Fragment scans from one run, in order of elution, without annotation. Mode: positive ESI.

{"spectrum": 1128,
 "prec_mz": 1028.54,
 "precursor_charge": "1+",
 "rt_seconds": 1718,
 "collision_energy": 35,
 "x": [441.16, 513.30, 561.17, 635.19, 724.46, 734.32, 751.64, 752.33, 765.18, 766.42, 769.46, 803.26, 837.49, 847.21, 858.50, 864.61, 865.50, 913.70, 962.82, 966.72, 976.05, 981.60, 992.21, 993.88, 997.96, 1009.57, 1010.50, 1011.58],
 "intensity": [12, 16, 14, 12, 11, 18, 19, 16, 9, 12, 10, 9, 14, 16, 23, 32, 15, 21, 12, 11, 11, 9, 18, 10, 10, 40, 100, 37]}

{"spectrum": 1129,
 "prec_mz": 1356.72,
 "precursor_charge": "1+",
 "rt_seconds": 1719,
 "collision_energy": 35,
 "x": [513.26, 572.66, 586.51, 617.55, 700.41, 710.45, 858.31, 874.93, 898.25, 916.40, 929.44, 1011.53, 1044.51, 1062.65, 1076.95, 1079.41, 1127.56, 1210.61, 1277.32, 1303.75, 1312.89, 1320.39, 1321.61, 1329.21, 1332.06, 1335.76, 1338.61, 1339.68],
 "intensity": [67, 27, 38, 29, 42, 27, 35, 28, 27, 84, 26, 29, 30, 31, 37, 70, 58, 94, 47, 60, 76, 34, 29, 51, 38, 28, 100, 85]}

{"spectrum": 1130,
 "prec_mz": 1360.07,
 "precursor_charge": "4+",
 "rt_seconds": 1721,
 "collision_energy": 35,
 "x": [895.62, 903.91, 1089.53, 1092.25, 1126.54, 1167.33, 1219.02, 1238.39, 1291.05, 1300.16, 1307.09, 1315.73, 1323.72, 1330.26, 1332.19, 1334.01, 1335.88, 1338.39, 1339.84, 1341.64, 1342.64, 1414.42, 1474.92, 1587.20, 1670.43, 1694.05, 1715.55, 1815.68],
 "intensity": [42, 45, 43, 53, 46, 36, 53, 43, 44, 76, 52, 45, 69, 48, 39, 84, 39, 78, 81, 51, 100, 37, 47, 49, 75, 46, 54, 40]}

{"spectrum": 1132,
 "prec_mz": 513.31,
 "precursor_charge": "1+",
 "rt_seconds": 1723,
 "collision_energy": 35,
 "x": [154.99, 175.11, 255.24, 268.14, 311.25, 338.41, 339.14, 356.17, 357.29, 377.03, 398.99, 406.35, 416.14, 418.98, 435.48, 451.07, 453.32, 467.25, 468.56, 469.40, 477.07, 478.18, 479.22, 485.87, 493.01, 494.83, 495.49, 496.31],
 "intensity": [8, 28, 6, 29, 28, 10, 31, 9, 5, 6, 12, 5, 8, 11, 6, 6, 33, 7, 10, 5, 12, 15, 17, 5, 12, 92, 68, 100]}

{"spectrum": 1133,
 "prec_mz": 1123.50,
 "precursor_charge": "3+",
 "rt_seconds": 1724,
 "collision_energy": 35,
 "x": [513.26, 514.32, 805.41, 806.36, 986.47, 1008.59, 1025.07, 1030.70, 1031.34, 1076.45, 1079.31, 1081.54, 1087.13, 1104.76, 1105.67, 1272.87, 1282.33, 1283.26, 1289.29, 1317.44, 1318.28, 1361.54, 1362.33, 1396.86, 1428.39, 1429.35, 1432.89, 1484.45],
 "intensity": [41, 9, 10, 6, 6, 6, 10, 100, 15, 12, 9, 9, 8, 12, 11, 9, 91, 12, 35, 6, 19, 19, 7, 10, 57, 20, 7, 7]}

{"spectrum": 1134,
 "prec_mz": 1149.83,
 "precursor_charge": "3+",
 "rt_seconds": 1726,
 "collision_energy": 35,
 "x": [513.48, 1021.59, 1022.68, 1030.75, 1057.17, 1123.52, 1131.55, 1132.55, 1321.98, 1428.45, 1468.00],
 "intensity": [3, 5, 4, 3, 3, 100, 2, 4, 3, 3, 2]}

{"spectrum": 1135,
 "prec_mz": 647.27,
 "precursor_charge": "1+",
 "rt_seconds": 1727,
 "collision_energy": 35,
 "x": [298.18, 369.19, 421.05, 484.28, 504.32, 509.80, 511.00, 532.57, 533.27, 552.77, 575.27, 576.19, 583.27, 587.79, 588.97, 601.09, 602.32, 603.06, 603.96, 608.84, 610.81, 616.23, 619.50, 626.97, 628.39, 629.16, 630.19, 637.30],
 "intensity": [12, 10, 8, 18, 10, 6, 8, 28, 11, 9, 7, 6, 7, 6, 7, 9, 15, 14, 6, 10, 30, 7, 9, 22, 33, 100, 24, 7]}

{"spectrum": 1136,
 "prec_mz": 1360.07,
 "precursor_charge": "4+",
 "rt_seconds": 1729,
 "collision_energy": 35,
 "x": [496.23, 507.33, 588.37, 1004.16, 1177.61, 1184.55, 1188.32, 1202.38, 1215.41, 1229.39, 1246.31, 1282.51, 1290.40, 1299.80, 1300.83, 1317.45, 1323.29, 1324.34, 1327.23, 1337.75, 1341.64, 1497.00, 1556.39, 1600.63, 1642.69, 1675.78, 1852.79, 1890.11],
 "intensity": [13, 13, 20, 24, 15, 19, 15, 19, 15, 19, 17, 11, 19, 17, 13, 11, 11, 25, 16, 13, 100, 26, 10, 19, 16, 15, 24, 14]}

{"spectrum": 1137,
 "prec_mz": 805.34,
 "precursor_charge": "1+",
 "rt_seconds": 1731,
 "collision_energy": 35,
 "x": [369.03, 509.35, 669.09, 672.32, 690.78, 708.58, 710.49, 711.33, 716.38, 718.62, 720.17, 741.98, 745.12, 758.75, 760.14, 761.36, 762.52, 763.85, 766.74, 769.01, 773.55, 777.18, 782.63, 784.76, 785.64, 786.82, 787.56, 788.18],
 "intensity": [10, 8, 8, 8, 52, 7, 7, 9, 10, 7, 7, 10, 10, 16, 8, 15, 7, 7, 8, 29, 7, 7, 7, 13, 7, 100, 38, 11]}

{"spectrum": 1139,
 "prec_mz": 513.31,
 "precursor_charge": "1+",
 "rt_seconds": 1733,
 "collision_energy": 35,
 "x": [155.07, 175.12, 255.17, 268.15, 303.85, 311.21, 326.10, 339.21, 356.24, 381.18, 398.93, 416.32, 418.99, 419.88, 450.76, 452.90, 453.59, 468.20, 468.97, 469.71, 477.11, 478.18, 479.26, 483.06, 493.03, 494.51, 495.19, 496.32],
 "intensity": [5, 25, 8, 25, 4, 25, 5, 32, 10, 4, 8, 7, 11, 6, 5, 7, 20, 4, 6, 5, 7, 8, 14, 5, 8, 27, 100, 76]}

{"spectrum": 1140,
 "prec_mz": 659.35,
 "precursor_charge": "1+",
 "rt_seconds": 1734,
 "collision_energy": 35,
 "x": [381.55, 382.36, 383.15, 400.26, 410.19, 416.23, 522.82, 544.40, 545.06, 545.99, 565.03, 565.96, 569.01, 599.01, 599.78, 612.78, 613.53, 614.94, 620.94, 623.05, 624.17, 625.26, 627.36, 638.92, 640.20, 641.03, 642.29, 649.52],
 "intensity": [4, 5, 5, 8, 5, 44, 8, 5, 26, 5, 9, 8, 6, 7, 7, 10, 9, 10, 7, 15, 8, 5, 6, 14, 15, 100, 39, 5]}

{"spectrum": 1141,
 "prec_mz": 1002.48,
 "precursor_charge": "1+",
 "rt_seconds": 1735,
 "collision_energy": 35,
 "x": [416.38, 493.52, 513.46, 514.49, 515.43, 516.36, 564.41, 758.61, 794.66, 815.70, 855.45, 856.42, 868.76, 869.61, 873.38, 887.61, 920.11, 921.82, 942.93, 949.00, 958.08, 965.87, 966.69, 974.64, 982.70, 983.37, 984.38, 985.48],
 "intensity": [11, 4, 14, 11, 4, 4, 4, 38, 3, 3, 5, 5, 4, 22, 11, 100, 4, 4, 5, 4, 5, 11, 10, 5, 5, 17, 51, 16]}

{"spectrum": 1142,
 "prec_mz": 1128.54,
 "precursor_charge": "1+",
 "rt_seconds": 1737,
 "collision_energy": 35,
 "x": [513.43, 586.19, 635.36, 669.33, 705.61, 734.34, 737.81, 769.46, 850.42, 858.48, 864.04, 864.98, 916.88, 929.65, 930.58, 963.53, 999.46, 1014.20, 1058.57, 1068.25, 1084.51, 1085.98, 1092.79, 1097.45, 1109.23, 1110.49, 1111.70, 1112.72],
 "intensity": [91, 6, 4, 4, 4, 5, 4, 4, 8, 5, 4, 7, 7, 12, 4, 7, 7, 8, 4, 5, 6, 4, 6, 9, 6, 100, 7, 4]}

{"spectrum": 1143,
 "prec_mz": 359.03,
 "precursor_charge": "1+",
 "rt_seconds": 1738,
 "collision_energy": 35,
 "x": [175.15, 186.87, 244.17, 265.03, 269.17, 270.13, 270.99, 273.03, 274.15, 278.89, 284.61, 286.88, 300.94, 313.14, 315.01, 316.05, 317.98, 322.29, 323.14, 327.13, 329.09, 330.18, 331.12, 338.86, 340.35, 341.02, 342.10, 358.98],
 "intensity": [6, 4, 4, 5, 3, 9, 3, 4, 3, 2, 4, 4, 3, 6, 9, 3, 6, 5, 4, 5, 3, 4, 8, 7, 26, 100, 16, 6]}

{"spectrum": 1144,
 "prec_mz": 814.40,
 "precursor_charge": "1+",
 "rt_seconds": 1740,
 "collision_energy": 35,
 "x": [513.32, 586.47, 603.24, 628.37, 677.80, 699.88, 700.97, 717.60, 719.99, 767.72, 768.76, 769.75, 772.24, 777.91, 778.90, 785.66, 786.90, 793.96, 795.73, 796.72, 797.72],
 "intensity": [100, 2, 3, 5, 2, 15, 4, 2, 4, 7, 2, 3, 2, 8, 2, 2, 2, 3, 30, 12, 2]}

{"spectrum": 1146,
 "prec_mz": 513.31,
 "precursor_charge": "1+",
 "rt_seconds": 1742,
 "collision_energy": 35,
 "x": [155.00, 175.15, 255.19, 268.20, 304.02, 311.20, 326.30, 338.48, 339.15, 356.24, 377.10, 398.95, 416.21, 419.05, 420.08, 437.14, 451.08, 452.53, 453.31, 467.06, 469.08, 471.63, 476.92, 478.20, 479.39, 492.98, 494.99, 496.20],
 "intensity": [5, 18, 5, 23, 5, 20, 5, 6, 25, 8, 4, 12, 8, 12, 6, 5, 7, 6, 20, 8, 7, 5, 16, 6, 13, 10, 100, 83]}

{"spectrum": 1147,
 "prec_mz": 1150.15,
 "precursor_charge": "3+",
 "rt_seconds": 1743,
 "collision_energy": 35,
 "x": [513.33, 1023.69, 1032.32, 1049.83, 1050.48, 1057.97, 1101.26, 1104.95, 1119.48, 1124.32, 1125.02, 1130.76, 1133.59, 1134.56, 1204.54, 1258.85, 1264.61, 1309.61, 1310.67, 1311.65, 1318.16, 1324.18, 1347.34, 1390.04, 1430.51, 1461.76, 1470.96, 1475.66],
 "intensity": [39, 7, 9, 23, 6, 11, 5, 14, 5, 100, 48, 12, 25, 6, 6, 5, 6, 7, 39, 13, 22, 10, 6, 16, 10, 10, 48, 6]}

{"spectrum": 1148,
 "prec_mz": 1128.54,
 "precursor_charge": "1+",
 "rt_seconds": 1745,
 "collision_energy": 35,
 "x": [462.09, 495.65, 513.39, 610.14, 652.62, 659.77, 670.48, 833.63, 850.30, 851.06, 903.35, 929.37, 963.64, 999.64, 1005.84, 1013.65, 1055.38, 1056.45, 1062.86, 1066.31, 1074.73, 1090.55, 1092.27, 1095.57, 1107.94, 1109.94, 1110.64, 1111.51],
 "intensity": [5, 6, 100, 5, 8, 5, 6, 9, 10, 8, 6, 14, 9, 8, 7, 11, 7, 5, 5, 7, 7, 9, 7, 11, 10, 35, 92, 9]}

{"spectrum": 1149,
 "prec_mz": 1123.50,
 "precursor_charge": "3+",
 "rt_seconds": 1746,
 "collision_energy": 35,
 "x": [513.42, 912.00, 963.74, 973.15, 986.07, 1019.13, 1025.00, 1030.70, 1069.86, 1076.13, 1076.87, 1087.05, 1092.23, 1095.05, 1104.93, 1105.87, 1106.69, 1282.08, 1282.80, 1289.00, 1289.92, 1306.61, 1317.82, 1325.54, 1361.80, 1362.46, 1428.55, 1833.23],
 "intensity": [47, 15, 11, 16, 15, 11, 10, 41, 11, 13, 12, 18, 11, 11, 65, 31, 19, 59, 37, 12, 27, 15, 14, 13, 12, 17, 100, 15]}

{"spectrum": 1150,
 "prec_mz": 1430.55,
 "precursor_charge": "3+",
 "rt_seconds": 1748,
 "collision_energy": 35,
 "x": [495.24, 769.49, 860.47, 1174.96, 1237.09, 1257.56, 1268.85, 1291.01, 1295.44, 1297.79, 1310.78, 1323.19, 1336.01, 1342.59, 1369.58, 1371.12, 1380.59, 1387.16, 1388.37, 1398.65, 1403.38, 1412.45, 1413.91, 1512.21, 1697.24, 1776.80, 1787.75, 1807.48],
 "intensity": [6, 5, 4, 4, 18, 4, 13, 21, 8, 7, 8, 5, 5, 7, 4, 7, 5, 4, 8, 7, 100, 4, 6, 15, 5, 14, 18, 16]}

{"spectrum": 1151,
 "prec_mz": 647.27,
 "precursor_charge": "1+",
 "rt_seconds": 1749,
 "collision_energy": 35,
 "x": [298.05, 369.09, 421.18, 466.27, 484.14, 504.24, 510.96, 532.75, 552.87, 554.00, 567.13, 576.52, 585.03, 587.35, 589.06, 600.73, 602.25, 603.27, 608.93, 610.86, 611.94, 618.76, 626.47, 627.16, 628.46, 629.19, 630.28, 637.99],
 "intensity": [10, 11, 10, 7, 13, 10, 14, 41, 15, 11, 6, 6, 8, 12, 6, 13, 23, 11, 8, 43, 6, 7, 6, 13, 47, 100, 15, 8]}

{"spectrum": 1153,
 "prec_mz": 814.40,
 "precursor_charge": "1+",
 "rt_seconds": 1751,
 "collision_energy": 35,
 "x": [496.33, 513.32, 628.35, 678.36, 699.86, 720.73, 738.50, 754.38, 759.67, 767.72, 771.16, 777.25, 777.99, 778.92, 786.79, 793.44, 794.20, 795.31, 796.12, 797.22],
 "intensity": [3, 100, 5, 3, 12, 3, 3, 3, 3, 6, 2, 2, 4, 2, 2, 3, 3, 5, 25, 6]}

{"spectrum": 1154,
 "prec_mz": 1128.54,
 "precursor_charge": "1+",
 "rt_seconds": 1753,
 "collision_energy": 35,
 "x": [507.13, 513.41, 525.12, 653.42, 679.60, 708.65, 766.47, 833.32, 834.23, 847.01, 869.60, 882.55, 917.47, 929.25, 930.21, 964.23, 972.45, 981.69, 1013.79, 1029.89, 1055.74, 1065.75, 1081.98, 1093.51, 1097.17, 1105.92, 1109.81, 1110.65],
 "intensity": [5, 100, 8, 7, 5, 5, 7, 6, 5, 7, 5, 7, 6, 5, 5, 5, 6, 6, 8, 8, 5, 5, 7, 5, 6, 5, 34, 94]}

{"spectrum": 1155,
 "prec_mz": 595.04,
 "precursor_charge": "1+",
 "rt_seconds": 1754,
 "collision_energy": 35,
 "x": [264.99, 266.04, 351.85, 418.13, 458.20, 459.04, 472.13, 475.07, 480.31, 481.00, 482.71, 499.00, 500.94, 506.79, 523.12, 533.08, 534.41, 536.19, 549.04, 551.03, 558.33, 559.00, 567.43, 574.89, 576.24, 576.99, 577.93, 585.54],
 "intensity": [4, 14, 5, 25, 5, 7, 5, 10, 6, 27, 4, 7, 11, 5, 5, 8, 5, 5, 8, 15, 8, 27, 4, 18, 33, 100, 16, 7]}

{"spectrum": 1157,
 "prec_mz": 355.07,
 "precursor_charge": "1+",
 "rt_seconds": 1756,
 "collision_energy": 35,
 "x": [260.90, 267.04, 284.75, 310.07, 310.99, 314.00, 318.97, 325.99, 326.99, 336.43, 337.06, 338.12, 339.13, 354.92],
 "intensity": [3, 100, 12, 2, 3, 3, 4, 4, 4, 11, 42, 5, 4, 4]}

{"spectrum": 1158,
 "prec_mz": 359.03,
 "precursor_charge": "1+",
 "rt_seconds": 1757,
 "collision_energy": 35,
 "x": [175.15, 200.15, 226.14, 244.13, 245.00, 264.91, 269.05, 270.01, 271.02, 286.35, 288.07, 314.39, 315.09, 316.22, 317.10, 317.89, 322.15, 323.04, 324.22, 327.04, 328.27, 330.28, 331.09, 339.06, 340.22, 341.04, 342.03, 358.79],
 "intensity": [7, 2, 2, 3, 3, 3, 4, 5, 3, 2, 4, 4, 9, 2, 2, 3, 3, 5, 3, 5, 2, 6, 2, 5, 17, 100, 6, 7]}

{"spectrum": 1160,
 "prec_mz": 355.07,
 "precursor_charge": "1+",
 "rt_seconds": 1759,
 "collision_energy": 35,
 "x": [260.95, 266.52, 267.13, 269.03, 284.88, 309.09, 311.00, 313.80, 319.00, 327.19, 335.08, 336.39, 337.04, 338.11, 339.16, 354.82],
 "intensity": [2, 10, 100, 2, 15, 3, 5, 6, 3, 4, 3, 11, 42, 4, 5, 8]}

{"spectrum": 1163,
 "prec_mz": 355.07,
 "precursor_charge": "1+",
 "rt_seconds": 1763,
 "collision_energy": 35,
 "x": [260.86, 266.98, 268.87, 284.87, 310.97, 313.90, 318.92, 327.02, 336.15, 336.93, 338.04, 339.12, 354.92],
 "intensity": [3, 100, 2, 13, 5, 3, 2, 3, 7, 45, 5, 4, 4]}

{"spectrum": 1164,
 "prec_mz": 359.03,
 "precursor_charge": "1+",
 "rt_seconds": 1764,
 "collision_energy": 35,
 "x": [174.93, 226.10, 244.26, 250.15, 264.95, 269.28, 270.08, 273.19, 283.19, 286.92, 297.12, 300.27, 312.07, 313.07, 314.08, 315.04, 316.27, 317.67, 323.02, 323.95, 326.98, 330.18, 331.10, 339.15, 340.35, 341.02, 342.11, 358.84],
 "intensity": [4, 3, 2, 2, 5, 6, 7, 3, 3, 5, 4, 3, 2, 3, 3, 12, 4, 7, 9, 3, 5, 2, 7, 5, 15, 100, 8, 6]}

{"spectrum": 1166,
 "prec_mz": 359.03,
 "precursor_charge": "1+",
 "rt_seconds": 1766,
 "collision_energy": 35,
 "x": [175.19, 244.15, 264.95, 268.16, 269.10, 270.05, 270.96, 285.25, 287.09, 288.95, 298.94, 313.09, 314.23, 315.18, 316.18, 317.40, 318.04, 323.18, 324.24, 326.97, 328.72, 330.13, 331.16, 338.96, 340.23, 341.06, 342.16, 358.82],
 "intensity": [3, 2, 6, 3, 4, 2, 3, 2, 5, 2, 2, 4, 4, 4, 3, 4, 4, 4, 3, 5, 4, 5, 5, 7, 17, 100, 9, 6]}

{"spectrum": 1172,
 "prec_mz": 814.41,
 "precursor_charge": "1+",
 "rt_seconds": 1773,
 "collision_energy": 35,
 "x": [496.30, 513.35, 621.95, 628.80, 652.72, 678.02, 681.88, 699.90, 700.86, 719.56, 728.97, 749.90, 750.77, 751.69, 754.57, 759.78, 767.98, 769.60, 771.48, 776.09, 777.69, 778.83, 786.97, 792.56, 793.81, 795.77, 796.60, 797.52],
 "intensity": [3, 100, 3, 2, 2, 5, 4, 15, 3, 3, 3, 3, 3, 4, 5, 3, 11, 5, 2, 5, 14, 9, 2, 4, 7, 43, 16, 4]}

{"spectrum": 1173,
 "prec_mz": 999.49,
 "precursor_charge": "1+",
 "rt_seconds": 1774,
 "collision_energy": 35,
 "x": [513.37, 610.49, 628.27, 751.51, 756.33, 759.00, 789.54, 813.80, 816.36, 858.85, 863.08, 867.49, 868.57, 870.03, 884.86, 902.88, 908.60, 919.85, 931.17, 939.17, 952.80, 954.95, 959.48, 962.72, 980.31, 981.24, 982.62, 984.11],
 "intensity": [100, 2, 4, 3, 2, 2, 2, 3, 3, 2, 7, 4, 5, 3, 14, 2, 3, 4, 4, 4, 2, 3, 3, 5, 6, 28, 26, 4]}

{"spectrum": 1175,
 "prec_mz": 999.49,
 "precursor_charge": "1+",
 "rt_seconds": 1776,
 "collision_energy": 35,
 "x": [495.43, 513.35, 811.74, 856.76, 865.90, 868.44, 884.89, 893.63, 905.54, 909.93, 923.59, 939.05, 942.82, 945.15, 951.53, 952.57, 955.86, 957.50, 962.48, 963.10, 964.58, 966.42, 977.20, 978.13, 979.16, 980.63, 981.57, 982.59],
 "intensity": [6, 100, 4, 3, 4, 4, 16, 3, 3, 3, 3, 5, 4, 3, 4, 9, 4, 4, 12, 8, 5, 4, 3, 6, 7, 20, 21, 27]}

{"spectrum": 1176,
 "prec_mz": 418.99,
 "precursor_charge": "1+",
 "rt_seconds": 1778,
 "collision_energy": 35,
 "x": [324.46, 325.18, 329.98, 333.12, 338.37, 345.15, 347.00, 361.04, 373.05, 373.94, 375.09, 377.32, 378.11, 380.85, 381.98, 382.97, 384.12, 390.15, 391.02, 398.06, 398.88, 400.30, 401.02, 401.88, 403.06, 409.21, 410.14, 418.85],
 "intensity": [5, 11, 4, 4, 4, 3, 4, 6, 8, 6, 12, 4, 4, 3, 4, 9, 4, 5, 7, 4, 10, 48, 100, 7, 9, 3, 4, 13]}

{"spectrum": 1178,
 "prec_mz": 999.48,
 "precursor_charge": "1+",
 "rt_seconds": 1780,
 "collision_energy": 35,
 "x": [479.43, 495.54, 513.36, 828.92, 830.76, 837.15, 842.41, 847.35, 867.12, 884.76, 905.04, 926.98, 939.31, 942.19, 952.21, 953.07, 954.84, 955.92, 958.04, 962.80, 963.63, 964.70, 967.56, 972.56, 980.61, 981.31, 982.55, 985.01],
 "intensity": [3, 3, 100, 4, 5, 3, 3, 4, 4, 4, 5, 4, 7, 5, 7, 13, 4, 4, 6, 8, 3, 8, 8, 7, 13, 30, 40, 5]}

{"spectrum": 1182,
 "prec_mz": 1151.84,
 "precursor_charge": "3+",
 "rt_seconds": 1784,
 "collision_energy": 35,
 "x": [513.29, 675.18, 923.70, 1014.44, 1026.48, 1049.64, 1052.31, 1054.31, 1059.09, 1102.84, 1115.55, 1118.49, 1119.58, 1124.07, 1124.76, 1125.49, 1128.72, 1133.34, 1134.09, 1231.65, 1265.10, 1311.21, 1331.34, 1391.04, 1394.40, 1439.38, 1469.52, 1471.21],
 "intensity": [21, 8, 8, 10, 7, 14, 10, 7, 14, 9, 17, 8, 9, 70, 100, 15, 9, 9, 20, 10, 10, 22, 10, 11, 8, 11, 13, 20]}

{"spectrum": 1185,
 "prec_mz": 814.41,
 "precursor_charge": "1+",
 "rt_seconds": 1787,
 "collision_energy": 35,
 "x": [513.31, 628.43, 659.59, 677.77, 699.26, 699.99, 720.16, 724.09, 750.07, 753.16, 754.50, 767.92, 769.43, 770.39, 775.50, 776.12, 777.51, 778.15, 779.21, 783.86, 793.87, 794.87, 795.52, 796.19, 797.58],
 "intensity": [100, 6, 2, 7, 3, 16, 7, 2, 2, 3, 5, 7, 4, 3, 3, 5, 7, 11, 3, 4, 11, 8, 5, 46, 2]}

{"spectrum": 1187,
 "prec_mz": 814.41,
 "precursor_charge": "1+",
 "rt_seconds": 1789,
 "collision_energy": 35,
 "x": [496.46, 513.40, 628.52, 677.82, 681.22, 699.91, 701.01, 719.92, 723.80, 729.02, 731.87, 734.05, 755.94, 757.28, 759.93, 767.78, 770.17, 775.85, 777.88, 782.36, 787.57, 790.89, 793.65, 794.93, 795.94, 796.97, 799.11],
 "intensity": [4, 100, 4, 2, 2, 19, 4, 2, 2, 3, 2, 5, 4, 2, 4, 7, 3, 3, 12, 3, 3, 3, 7, 6, 34, 12, 3]}

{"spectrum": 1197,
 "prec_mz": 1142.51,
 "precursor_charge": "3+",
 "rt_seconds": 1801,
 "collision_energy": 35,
 "x": [513.43, 596.51, 647.83, 693.05, 984.28, 996.51, 1027.61, 1032.22, 1050.23, 1076.09, 1077.65, 1080.10, 1089.35, 1105.49, 1106.42, 1121.55, 1123.50, 1124.60, 1127.29, 1211.72, 1226.56, 1311.01, 1317.93, 1340.42, 1356.20, 1437.72, 1441.31, 1455.68],
 "intensity": [81, 24, 31, 31, 30, 26, 50, 29, 64, 23, 23, 27, 24, 25, 36, 35, 100, 87, 33, 44, 25, 100, 58, 44, 33, 45, 29, 23]}

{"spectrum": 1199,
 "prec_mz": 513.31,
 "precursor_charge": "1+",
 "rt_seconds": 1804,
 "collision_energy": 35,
 "x": [155.10, 175.04, 268.13, 311.23, 326.17, 339.31, 356.31, 381.33, 398.95, 399.97, 418.91, 450.62, 451.27, 452.33, 453.22, 455.07, 468.06, 469.02, 470.11, 471.79, 476.99, 478.08, 479.27, 484.72, 492.99, 494.40, 495.15, 496.25],
 "intensity": [4, 15, 15, 11, 5, 21, 5, 7, 12, 4, 17, 7, 6, 4, 22, 4, 9, 15, 5, 6, 24, 9, 10, 6, 16, 27, 100, 80]}

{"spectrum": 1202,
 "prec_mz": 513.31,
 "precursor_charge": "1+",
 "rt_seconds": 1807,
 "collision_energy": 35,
 "x": [175.13, 255.21, 268.00, 310.69, 311.31, 339.23, 356.19, 376.80, 381.38, 398.91, 416.27, 418.91, 420.07, 426.97, 435.22, 450.84, 453.10, 467.20, 469.11, 471.35, 474.93, 476.83, 478.12, 479.32, 493.01, 494.38, 495.15, 496.25],
 "intensity": [17, 4, 14, 5, 11, 23, 6, 5, 4, 13, 6, 15, 6, 5, 4, 5, 24, 7, 16, 5, 7, 15, 9, 12, 9, 22, 100, 57]}

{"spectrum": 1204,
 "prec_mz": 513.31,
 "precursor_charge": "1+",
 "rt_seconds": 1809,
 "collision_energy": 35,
 "x": [155.04, 175.15, 268.16, 311.12, 338.37, 339.30, 356.28, 366.05, 376.88, 399.17, 416.27, 418.92, 419.86, 441.17, 453.26, 455.01, 467.16, 469.08, 470.09, 471.71, 476.98, 478.10, 479.33, 485.20, 493.03, 494.35, 495.05, 496.26],
 "intensity": [5, 14, 10, 16, 5, 17, 6, 5, 8, 13, 7, 19, 7, 7, 13, 6, 5, 10, 6, 8, 10, 8, 10, 7, 8, 17, 100, 60]}

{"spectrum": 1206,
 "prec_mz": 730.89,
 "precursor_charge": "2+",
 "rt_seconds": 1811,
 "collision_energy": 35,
 "x": [390.38, 414.34, 584.52, 616.57, 632.34, 633.41, 636.88, 645.58, 673.93, 684.12, 686.15, 694.04, 695.04, 710.09, 711.07, 712.16, 712.80, 713.43, 714.41, 721.52, 747.50, 876.40, 975.44, 976.48, 1046.51, 1161.47, 1162.53, 1256.65],
 "intensity": [23, 38, 48, 24, 34, 26, 26, 56, 28, 26, 24, 30, 29, 25, 26, 100, 91, 94, 28, 34, 24, 83, 38, 25, 37, 80, 36, 29]}

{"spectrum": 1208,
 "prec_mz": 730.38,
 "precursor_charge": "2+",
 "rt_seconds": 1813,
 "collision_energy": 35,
 "x": [390.37, 414.38, 584.40, 615.75, 616.80, 632.46, 633.54, 636.90, 642.20, 645.43, 670.82, 673.78, 692.37, 693.89, 709.89, 711.22, 711.99, 713.07, 721.32, 828.40, 876.47, 877.52, 975.54, 1046.61, 1047.70, 1070.52, 1161.68, 1162.63],
 "intensity": [11, 19, 32, 30, 17, 17, 14, 15, 13, 26, 12, 30, 15, 38, 15, 20, 100, 57, 21, 17, 53, 14, 43, 41, 16, 15, 49, 15]}

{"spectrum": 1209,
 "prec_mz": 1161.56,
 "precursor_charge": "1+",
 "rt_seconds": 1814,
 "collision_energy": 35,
 "x": [390.14, 632.32, 637.26, 643.42, 716.45, 739.29, 757.66, 810.96, 841.27, 894.84, 922.54, 939.69, 1001.05, 1041.63, 1046.72, 1068.47, 1071.51, 1091.37, 1108.09, 1117.09, 1118.86, 1122.85, 1125.39, 1130.47, 1135.04, 1142.67, 1143.61, 1144.65],
 "intensity": [11, 29, 17, 12, 12, 16, 12, 28, 44, 14, 16, 12, 14, 16, 44, 12, 22, 19, 11, 13, 44, 14, 16, 12, 22, 37, 100, 25]}

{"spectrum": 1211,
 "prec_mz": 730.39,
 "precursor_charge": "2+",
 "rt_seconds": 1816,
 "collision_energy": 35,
 "x": [414.19, 584.33, 615.87, 632.34, 636.90, 645.41, 657.72, 666.59, 667.98, 674.27, 683.78, 686.09, 691.85, 693.99, 694.94, 698.71, 700.23, 710.04, 711.40, 712.04, 713.16, 721.20, 876.45, 877.51, 975.48, 1046.67, 1161.49, 1256.50],
 "intensity": [11, 21, 42, 25, 17, 16, 13, 12, 15, 15, 15, 24, 11, 34, 15, 11, 12, 20, 22, 100, 56, 17, 34, 12, 15, 16, 26, 19]}

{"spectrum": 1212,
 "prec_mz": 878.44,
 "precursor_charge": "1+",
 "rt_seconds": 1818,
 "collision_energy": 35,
 "x": [650.57, 664.24, 666.68, 692.39, 741.66, 745.81, 761.37, 762.70, 763.79, 765.14, 779.59, 814.65, 817.91, 821.41, 831.86, 832.82, 833.70, 834.51, 841.79, 842.78, 843.56, 845.73, 850.51, 858.03, 859.18, 859.86, 860.67, 861.50],
 "intensity": [7, 8, 7, 8, 11, 10, 7, 16, 44, 40, 11, 12, 6, 7, 19, 10, 21, 9, 24, 15, 7, 7, 62, 14, 34, 57, 100, 54]}

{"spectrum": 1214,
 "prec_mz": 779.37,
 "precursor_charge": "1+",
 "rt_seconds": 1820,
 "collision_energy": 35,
 "x": [480.15, 534.20, 551.46, 619.03, 642.91, 646.90, 664.15, 664.89, 666.30, 684.66, 700.32, 716.11, 717.23, 719.10, 732.73, 733.59, 734.91, 741.03, 742.39, 743.02, 744.46, 748.89, 751.32, 758.76, 760.06, 760.71, 761.56, 762.58],
 "intensity": [14, 12, 13, 13, 16, 12, 25, 69, 28, 11, 10, 11, 11, 12, 27, 13, 17, 15, 11, 30, 16, 9, 27, 29, 11, 99, 100, 57]}

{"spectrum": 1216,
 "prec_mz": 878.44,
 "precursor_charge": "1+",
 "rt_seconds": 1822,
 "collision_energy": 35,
 "x": [524.10, 647.20, 664.36, 666.36, 692.38, 741.76, 742.87, 747.25, 761.24, 763.78, 765.20, 813.31, 818.33, 821.05, 831.57, 833.59, 834.86, 839.77, 841.89, 842.95, 846.03, 847.73, 850.47, 856.16, 858.23, 859.63, 860.47, 861.54],
 "intensity": [8, 12, 18, 8, 12, 17, 9, 12, 10, 46, 49, 9, 11, 9, 31, 24, 11, 19, 18, 26, 12, 9, 27, 11, 11, 96, 100, 64]}

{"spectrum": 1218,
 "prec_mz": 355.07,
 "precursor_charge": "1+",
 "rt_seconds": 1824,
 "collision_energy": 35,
 "x": [266.98, 285.03, 309.09, 310.21, 310.98, 319.08, 327.15, 334.91, 336.28, 337.04, 338.04, 339.13, 354.87],
 "intensity": [100, 11, 2, 2, 4, 3, 3, 3, 11, 38, 4, 6, 4]}

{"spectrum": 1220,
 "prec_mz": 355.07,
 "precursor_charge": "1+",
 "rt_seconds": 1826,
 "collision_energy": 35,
 "x": [260.86, 267.02, 284.42, 285.07, 309.01, 310.92, 314.02, 324.95, 326.55, 336.28, 336.99, 338.04, 339.06, 354.79],
 "intensity": [3, 100, 3, 9, 3, 4, 3, 2, 4, 10, 44, 7, 5, 6]}

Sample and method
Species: Homo sapiens
Mass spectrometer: Thermo LTQ XL
Treatment: exercise on treadmill
Method: gel loaded with 175ug_Peptide
Material: sweat
Fraction: gel slice 8
Run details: chromatography: Reversed phase; Easy-Spray PepMap 50µm x 150µm, 100Å, 2µm
Dataset: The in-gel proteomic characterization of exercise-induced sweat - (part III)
